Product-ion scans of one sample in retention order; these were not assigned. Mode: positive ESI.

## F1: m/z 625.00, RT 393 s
peakList = {462.146: 21, 461.142: 100, 453.116: 15, 421.153: 6, 373.219: 6, 329.137: 5, 313.105: 5, 266.111: 7, 265.108: 54, 229.048: 13, 207.066: 37, 189.055: 7, 149.024: 30, 114.092: 6}

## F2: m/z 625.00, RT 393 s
peakList = {462.146: 21, 461.143: 100, 453.116: 11, 421.152: 5, 373.219: 7, 277.071: 5, 266.112: 8, 265.108: 51, 229.048: 10, 208.069: 4, 207.066: 35, 189.055: 7, 149.024: 26, 114.092: 5}

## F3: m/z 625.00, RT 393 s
peakList = {569.127: 10, 462.146: 21, 461.142: 100, 453.116: 7, 421.152: 6, 373.220: 10, 277.072: 5, 266.112: 8, 265.108: 53, 229.048: 9, 207.066: 36, 189.056: 7, 149.024: 26, 114.092: 6}

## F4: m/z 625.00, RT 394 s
peakList = {570.130: 7, 569.127: 28, 462.146: 21, 461.142: 100, 453.116: 6, 421.152: 6, 373.220: 13, 266.111: 8, 265.108: 55, 229.048: 10, 207.066: 39, 189.055: 7, 149.024: 28, 114.092: 7}

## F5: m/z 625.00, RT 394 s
peakList = {570.130: 13, 569.127: 51, 462.146: 21, 461.142: 100, 453.116: 8, 373.220: 19, 280.207: 7, 266.112: 8, 265.108: 57, 229.048: 14, 207.066: 47, 189.055: 9, 149.024: 33, 114.092: 9}

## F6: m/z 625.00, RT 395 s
peakList = {570.130: 14, 569.127: 52, 462.146: 21, 461.142: 100, 453.116: 11, 373.220: 22, 280.207: 9, 265.108: 58, 229.048: 15, 207.066: 52, 189.056: 9, 149.024: 37, 146.097: 8, 114.092: 10}

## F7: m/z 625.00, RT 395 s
peakList = {620.425: 13, 570.130: 9, 569.127: 33, 462.146: 21, 461.142: 100, 453.116: 11, 373.220: 20, 280.207: 8, 266.112: 9, 265.108: 56, 229.048: 12, 207.066: 46, 189.056: 9, 149.024: 34}

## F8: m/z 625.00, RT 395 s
peakList = {620.425: 18, 569.127: 16, 462.146: 20, 461.142: 100, 453.116: 10, 416.317: 7, 373.220: 18, 266.111: 8, 265.108: 55, 229.048: 8, 207.066: 38, 189.055: 8, 149.024: 28, 114.092: 8}

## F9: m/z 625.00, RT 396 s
peakList = {620.425: 17, 569.127: 7, 462.146: 21, 461.142: 100, 453.116: 8, 421.152: 6, 416.317: 17, 373.220: 19, 266.111: 9, 265.108: 56, 207.066: 35, 189.055: 8, 149.024: 26, 114.092: 7}

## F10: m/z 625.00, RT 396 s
peakList = {620.425: 14, 462.146: 21, 461.142: 100, 453.116: 8, 421.152: 7, 417.319: 10, 416.316: 34, 373.220: 21, 266.112: 9, 265.108: 57, 207.066: 33, 189.056: 8, 149.024: 26, 114.092: 7}

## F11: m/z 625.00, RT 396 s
peakList = {597.336: 45, 461.142: 70, 417.319: 24, 416.316: 86, 408.115: 18, 407.111: 100, 401.095: 25, 373.220: 36, 325.033: 19, 265.108: 57, 217.106: 17, 207.066: 52, 149.024: 47, 114.092: 18}

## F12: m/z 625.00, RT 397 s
peakList = {597.336: 16, 515.334: 11, 469.328: 12, 416.316: 20, 408.115: 17, 407.111: 100, 401.097: 12, 385.130: 18, 325.034: 19, 242.955: 13, 220.973: 32, 207.066: 13, 202.963: 12, 149.024: 12}

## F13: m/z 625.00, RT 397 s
peakList = {597.336: 13, 515.334: 11, 469.328: 11, 434.922: 9, 423.086: 11, 416.316: 9, 408.115: 16, 407.112: 100, 385.130: 18, 325.034: 20, 303.052: 11, 242.955: 14, 220.973: 34, 202.963: 13}

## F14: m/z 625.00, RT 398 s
peakList = {597.336: 10, 515.334: 8, 469.328: 8, 434.922: 10, 423.086: 11, 408.115: 17, 407.112: 100, 401.098: 7, 385.130: 15, 325.034: 22, 303.051: 11, 242.955: 15, 220.973: 34, 202.963: 12}

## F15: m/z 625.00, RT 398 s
peakList = {599.079: 7, 517.000: 6, 434.922: 9, 423.086: 11, 408.115: 17, 407.112: 100, 401.097: 8, 385.130: 15, 325.033: 20, 303.051: 11, 242.955: 16, 220.973: 34, 202.962: 12, 198.966: 7}

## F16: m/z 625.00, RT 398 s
peakList = {599.078: 7, 517.000: 6, 434.921: 9, 423.086: 11, 408.115: 17, 407.111: 100, 401.097: 8, 385.130: 17, 325.034: 21, 303.052: 11, 242.955: 14, 220.973: 34, 202.962: 13, 198.966: 7}

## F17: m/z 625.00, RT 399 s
peakList = {599.078: 7, 434.921: 10, 423.086: 11, 408.115: 17, 407.111: 100, 401.097: 8, 385.130: 17, 325.033: 20, 303.051: 11, 242.955: 15, 220.973: 33, 202.963: 13, 198.966: 7, 149.024: 7}

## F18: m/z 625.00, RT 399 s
peakList = {423.085: 11, 408.115: 17, 407.111: 100, 385.129: 18, 325.033: 19, 242.955: 14, 220.973: 32, 202.963: 12, 177.074: 12, 163.058: 14, 162.050: 12, 161.043: 11, 157.101: 14, 147.027: 11}

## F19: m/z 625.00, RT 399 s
peakList = {408.115: 17, 407.112: 100, 385.130: 18, 325.034: 20, 242.955: 14, 220.973: 33, 177.074: 25, 172.125: 17, 163.058: 31, 162.050: 25, 161.042: 22, 157.101: 28, 148.034: 18, 147.027: 23}

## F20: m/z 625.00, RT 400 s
peakList = {407.112: 100, 385.130: 18, 325.034: 19, 220.973: 32, 177.073: 35, 176.066: 20, 172.125: 24, 163.058: 45, 162.050: 36, 161.042: 31, 157.102: 40, 148.034: 27, 147.027: 32, 142.078: 20}

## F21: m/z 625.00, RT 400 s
peakList = {407.112: 100, 325.034: 20, 220.973: 31, 177.073: 40, 176.066: 22, 172.125: 27, 163.058: 51, 162.050: 40, 161.043: 35, 157.102: 44, 148.034: 30, 147.027: 37, 142.078: 21, 141.071: 20}

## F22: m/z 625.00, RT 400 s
peakList = {407.111: 100, 325.033: 18, 220.973: 31, 177.073: 40, 176.065: 22, 172.125: 26, 163.057: 48, 162.050: 38, 161.042: 33, 157.102: 42, 148.034: 28, 147.027: 33, 142.078: 20, 141.070: 18}

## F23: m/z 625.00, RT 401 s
peakList = {407.112: 100, 325.034: 20, 220.973: 31, 177.073: 37, 176.065: 20, 172.125: 24, 163.058: 46, 162.050: 35, 161.042: 32, 157.102: 41, 148.034: 27, 147.027: 31, 142.078: 20, 141.071: 18}

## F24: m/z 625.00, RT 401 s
peakList = {407.111: 100, 325.033: 18, 220.973: 31, 177.073: 39, 176.065: 22, 172.125: 26, 163.058: 51, 162.050: 40, 161.042: 35, 157.102: 44, 148.034: 30, 147.027: 34, 142.078: 20, 141.070: 18}

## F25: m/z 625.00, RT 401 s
peakList = {407.112: 100, 220.973: 31, 177.074: 44, 176.065: 24, 175.058: 20, 172.125: 28, 163.058: 54, 162.050: 42, 161.042: 36, 157.102: 49, 148.034: 32, 147.027: 36, 142.078: 22, 115.055: 20}

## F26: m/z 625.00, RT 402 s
peakList = {407.112: 100, 401.095: 20, 325.033: 19, 220.973: 30, 177.074: 36, 176.065: 20, 172.125: 23, 163.057: 44, 162.050: 35, 161.042: 29, 157.102: 41, 148.034: 26, 147.027: 28, 142.078: 18}

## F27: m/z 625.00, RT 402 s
peakList = {447.294: 25, 408.115: 16, 407.112: 100, 401.096: 22, 325.033: 20, 220.973: 27, 177.074: 25, 172.125: 16, 163.058: 29, 162.050: 22, 161.043: 20, 157.102: 27, 148.034: 17, 147.027: 20}

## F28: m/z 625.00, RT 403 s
peakList = {569.127: 11, 447.293: 39, 408.115: 16, 407.111: 100, 401.095: 26, 325.033: 21, 319.017: 12, 242.955: 15, 220.973: 24, 207.065: 15, 177.074: 12, 163.058: 16, 162.050: 11, 157.101: 15}

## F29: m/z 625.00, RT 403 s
peakList = {448.297: 13, 447.293: 59, 423.086: 11, 408.115: 17, 407.111: 100, 401.095: 27, 325.034: 21, 319.017: 13, 242.955: 15, 220.973: 21, 207.066: 15, 201.047: 11, 149.024: 10, 114.092: 12}

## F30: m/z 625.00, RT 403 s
peakList = {523.335: 15, 482.272: 11, 448.297: 18, 447.293: 85, 408.114: 17, 407.111: 100, 401.095: 27, 325.034: 22, 319.016: 14, 242.955: 15, 220.973: 17, 207.066: 17, 149.024: 11, 114.092: 12}

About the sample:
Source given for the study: cover crops
Method: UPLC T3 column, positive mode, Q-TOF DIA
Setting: hydroponic
Material: root exudate
Title: CoverCrop RootExudates LCMS/MS DIA
